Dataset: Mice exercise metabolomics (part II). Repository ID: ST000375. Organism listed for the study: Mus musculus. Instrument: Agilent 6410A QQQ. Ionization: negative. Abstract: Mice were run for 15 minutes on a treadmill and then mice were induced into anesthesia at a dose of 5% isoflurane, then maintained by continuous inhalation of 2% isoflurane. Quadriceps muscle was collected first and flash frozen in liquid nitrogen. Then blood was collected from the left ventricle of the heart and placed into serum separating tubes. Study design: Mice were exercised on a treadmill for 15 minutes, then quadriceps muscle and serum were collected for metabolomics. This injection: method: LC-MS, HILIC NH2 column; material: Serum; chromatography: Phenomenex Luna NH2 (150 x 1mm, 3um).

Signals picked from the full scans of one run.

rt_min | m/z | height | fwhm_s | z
20.80 | 155.953 | 9.4e2 | 16 | -
20.81 | 255.825 | 1.6e3 | 86 | -
20.81 | 162.845 | 1.3e3 | 17 | -
20.83 | 197.815 | 1.7e3 | 6 | -
20.85 | 209.939 | 2.0e3 | 36 | -
20.85 | 314.915 | 9.5e2 | 5 | -
20.88 | 250.984 | 9.6e2 | 9 | -
20.90 | 191.022 | 2.8e3 | 16 | -
20.90 | 314.907 | 1.7e3 | 16 | -
20.90 | 255.824 | 1.4e3 | 8 | -
20.90 | 710.270 | 1.1e3 | 12 | 2
20.90 | 246.892 | 8.8e2 | 47 | -
20.91 | 247.044 | 4.0e3 | 16 | 1
20.91 | 233.927 | 3.8e3 | 12 | -
20.91 | 283.266 | 1.6e3 | 21 | -
20.93 | 487.286 | 2.0e3 | 112 | -
20.95 | 157.126 | 1.7e3 | 14 | -
20.95 | 132.940 | 1.1e3 | 21 | -
20.95 | 489.281 | 1.0e3 | 71 | -
20.95 | 285.100 | 9.2e2 | 7 | -
20.95 | 143.112 | 8.5e2 | 21 | -
20.96 | 248.977 | 1.8e3 | 43 | -
20.96 | 274.883 | 8.5e2 | 15 | -
21.00 | 306.079 | 2.3e3 | 21 | -
21.00 | 196.905 | 1.4e3 | 5 | -
21.00 | 162.842 | 1.2e3 | 13 | -
21.00 | 199.807 | 9.0e2 | 15 | -
21.01 | 255.235 | 3.1e3 | 16 | -
21.01 | 287.914 | 2.4e3 | 21 | -
21.01 | 214.917 | 1.6e3 | 10 | -
21.03 | 234.925 | 3.4e3 | 21 | -
21.03 | 197.810 | 1.8e3 | 21 | -
21.03 | 806.993 | 8.5e2 | 28 | -
21.05 | 219.847 | 1.2e3 | 18 | -
21.05 | 261.061 | 1.2e3 | 53 | -
21.06 | 289.912 | 9.7e2 | 16 | -
21.06 | 272.885 | 9.2e2 | 14 | -
21.06 | 370.871 | 8.7e2 | 54 | -
21.08 | 339.036 | 9.8e2 | 63 | -
21.08 | 212.929 | 9.4e2 | 19 | -
21.10 | 366.892 | 1.5e3 | 37 | -
21.11 | 196.909 | 1.5e3 | 21 | -
21.11 | 194.912 | 1.4e3 | 26 | -
21.13 | 173.961 | 2.2e3 | 82 | -
21.15 | 312.910 | 3.3e3 | 89 | -
21.16 | 325.026 | 1.6e3 | 18 | -
21.16 | 276.938 | 1.0e3 | 17 | -
21.18 | 299.823 | 9.6e2 | 73 | -
21.20 | 268.907 | 8.7e2 | 16 | -
21.21 | 214.920 | 1.6e3 | 11 | -
21.21 | 157.127 | 1.1e3 | 8 | -
21.25 | 255.239 | 2.8e3 | 8 | 1
21.25 | 272.889 | 9.2e2 | 13 | -
21.28 | 257.826 | 1.6e3 | 8 | -
21.28 | 195.817 | 1.4e3 | 10 | -
21.28 | 311.917 | 1.3e3 | 7 | -
21.30 | 246.892 | 9.4e2 | 15 | -
21.30 | 370.875 | 9.2e2 | 10 | -
21.31 | 310.907 | 1.9e3 | 10 | -
21.35 | 306.081 | 2.1e3 | 9 | -
21.35 | 196.907 | 1.5e3 | 17 | -
21.35 | 325.021 | 1.1e3 | 18 | 1
21.35 | 219.847 | 1.0e3 | 11 | -
21.35 | 211.932 | 9.4e2 | 11 | -
21.36 | 289.913 | 9.6e2 | 28 | -
21.38 | 233.929 | 3.4e3 | 20 | -
21.38 | 297.826 | 1.5e3 | 38 | -
21.38 | 257.822 | 1.4e3 | 9 | -
21.38 | 143.109 | 8.7e2 | 11 | -
21.40 | 330.922 | 2.4e3 | 95 | -
21.40 | 310.903 | 2.2e3 | 12 | -
21.43 | 366.892 | 1.7e3 | 66 | -
21.43 | 160.845 | 1.4e3 | 20 | -
21.43 | 261.057 | 1.2e3 | 9 | -
21.45 | 191.021 | 2.1e3 | 6 | -
21.46 | 173.960 | 2.6e3 | 55 | -
21.46 | 195.813 | 1.5e3 | 36 | -
21.46 | 157.125 | 1.2e3 | 12 | -
21.46 | 199.807 | 8.6e2 | 23 | -
21.48 | 440.876 | 1.3e3 | 43 | -
21.48 | 155.949 | 1.2e3 | 27 | -
21.50 | 503.280 | 1.2e3 | 103 | -
21.51 | 312.914 | 3.3e3 | 9 | -
21.51 | 287.916 | 2.5e3 | 39 | -
21.51 | 214.917 | 2.1e3 | 19 | -
21.51 | 176.051 | 1.3e3 | 24 | -
21.51 | 337.900 | 1.2e3 | 10 | -
21.55 | 160.846 | 1.3e3 | 20 | -
21.55 | 157.129 | 9.9e2 | 9 | -
21.55 | 193.057 | 9.3e2 | 22 | -
21.56 | 234.927 | 3.4e3 | 65 | -
21.56 | 292.894 | 3.2e3 | 59 | -
21.56 | 249.041 | 2.0e3 | 20 | -
21.56 | 209.939 | 1.7e3 | 7 | -
21.56 | 272.888 | 9.2e2 | 6 | -
21.58 | 197.810 | 1.9e3 | 36 | -
21.60 | 208.074 | 9.3e2 | 22 | -
21.61 | 310.904 | 2.1e3 | 18 | -
21.63 | 505.992 | 3.7e3 | 9 | 1
21.63 | 191.024 | 2.2e3 | 53 | -
21.63 | 313.915 | 1.1e3 | 15 | -
21.63 | 332.922 | 1.0e3 | 8 | -
21.65 | 255.237 | 3.3e3 | 50 | -
21.66 | 194.911 | 1.4e3 | 26 | -
21.66 | 261.061 | 1.1e3 | 21 | -
21.68 | 558.069 | 1.4e3 | 28 | -
21.70 | 311.911 | 1.4e3 | 91 | -
21.70 | 259.924 | 1.4e3 | 11 | -
21.70 | 272.885 | 1.2e3 | 10 | -
21.70 | 116.965 | 9.7e2 | 44 | -
21.71 | 292.898 | 2.4e3 | 11 | -
21.71 | 257.825 | 1.3e3 | 10 | -
21.73 | 283.269 | 1.6e3 | 39 | -
21.73 | 194.908 | 1.5e3 | 10 | -
21.73 | 366.888 | 1.5e3 | 37 | -
21.73 | 257.822 | 1.4e3 | 9 | -
21.73 | 299.822 | 1.2e3 | 48 | -
21.73 | 290.909 | 1.0e3 | 30 | -
21.73 | 221.845 | 8.8e2 | 18 | -
21.75 | 372.971 | 9.0e2 | 36 | -
21.75 | 880.023 | 8.7e2 | 52 | -
21.76 | 330.924 | 2.1e3 | 14 | -
21.76 | 338.902 | 1.2e3 | 38 | -
21.76 | 440.878 | 1.1e3 | 21 | -
21.76 | 198.959 | 8.8e2 | 15 | -
21.76 | 199.810 | 8.6e2 | 7 | -
21.78 | 364.892 | 3.0e3 | 46 | -
21.78 | 157.127 | 1.4e3 | 28 | -
21.78 | 332.918 | 1.4e3 | 129 | -
21.80 | 335.905 | 1.5e3 | 75 | -
21.80 | 196.907 | 1.4e3 | 47 | -
21.83 | 249.037 | 1.6e3 | 10 | -
21.83 | 255.824 | 1.1e3 | 12 | -
21.88 | 285.104 | 8.7e2 | 6 | -
21.88 | 380.914 | 8.6e2 | 21 | -
21.90 | 176.049 | 1.3e3 | 13 | -
21.90 | 440.874 | 1.2e3 | 25 | -
21.93 | 209.941 | 1.7e3 | 4 | -
21.93 | 259.927 | 1.4e3 | 37 | -
21.93 | 257.825 | 1.2e3 | 5 | -
21.95 | 255.829 | 1.5e3 | 18 | -
21.95 | 311.914 | 1.2e3 | 14 | -
21.95 | 162.843 | 1.2e3 | 20 | -
21.95 | 261.064 | 1.1e3 | 27 | -
21.96 | 283.269 | 1.4e3 | 30 | -
21.96 | 313.915 | 1.1e3 | 32 | -
21.98 | 338.905 | 1.0e3 | 7 | -
22.00 | 197.812 | 2.0e3 | 25 | -
22.00 | 272.888 | 1.0e3 | 22 | -
22.01 | 337.902 | 1.4e3 | 19 | -
22.03 | 306.081 | 2.3e3 | 53 | -
22.03 | 257.931 | 1.8e3 | 13 | -
22.05 | 518.850 | 8.6e2 | 17 | -
22.06 | 287.917 | 2.0e3 | 22 | -
22.06 | 160.846 | 1.4e3 | 29 | -
22.08 | 276.935 | 9.0e2 | 10 | -
22.10 | 285.102 | 1.2e3 | 9 | -
22.11 | 297.828 | 1.6e3 | 27 | -
22.11 | 260.925 | 1.2e3 | 15 | -
22.11 | 293.894 | 8.5e2 | 15 | -
22.13 | 558.068 | 1.2e3 | 34 | -
22.13 | 372.978 | 1.0e3 | 25 | -
22.13 | 439.881 | 8.6e2 | 6 | -
22.15 | 330.922 | 2.5e3 | 41 | -
22.15 | 352.863 | 9.5e2 | 23 | -
22.18 | 174.957 | 2.6e3 | 31 | -
22.18 | 195.816 | 1.5e3 | 27 | -
22.18 | 219.850 | 1.1e3 | 54 | -
22.20 | 396.868 | 2.6e3 | 103 | -
22.20 | 442.872 | 9.5e2 | 65 | -
22.21 | 364.897 | 2.2e3 | 10 | -
22.21 | 337.906 | 1.6e3 | 27 | -
22.21 | 487.286 | 1.2e3 | 18 | -
22.23 | 234.925 | 3.0e3 | 10 | -
22.23 | 332.923 | 1.1e3 | 17 | -
22.23 | 59.017 | 1.1e3 | 52 | -
22.23 | 372.973 | 1.0e3 | 6 | -
22.25 | 338.903 | 1.1e3 | 21 | -
22.26 | 247.050 | 3.6e3 | 9 | -
22.26 | 248.980 | 1.5e3 | 23 | -
22.26 | 162.846 | 1.2e3 | 13 | -
22.28 | 174.962 | 2.1e3 | 8 | -
22.28 | 176.052 | 1.7e3 | 15 | -
22.28 | 276.938 | 8.7e2 | 6 | -
22.30 | 255.239 | 3.0e3 | 10 | -
22.31 | 255.830 | 1.2e3 | 5 | -
22.31 | 259.923 | 1.2e3 | 9 | -
22.31 | 260.923 | 1.1e3 | 24 | -
22.35 | 310.907 | 2.0e3 | 30 | -
22.35 | 299.825 | 1.1e3 | 19 | -
22.36 | 214.919 | 1.9e3 | 57 | -
22.38 | 257.821 | 1.4e3 | 27 | -
22.38 | 487.281 | 1.0e3 | 11 | -
22.40 | 176.048 | 1.2e3 | 14 | -
22.40 | 248.976 | 1.1e3 | 16 | -
22.40 | 289.909 | 9.8e2 | 12 | -
22.41 | 233.933 | 3.4e3 | 26 | -
22.43 | 335.908 | 1.8e3 | 44 | -
22.45 | 136.941 | 3.0e3 | 38 | -
22.45 | 255.235 | 2.8e3 | 12 | -
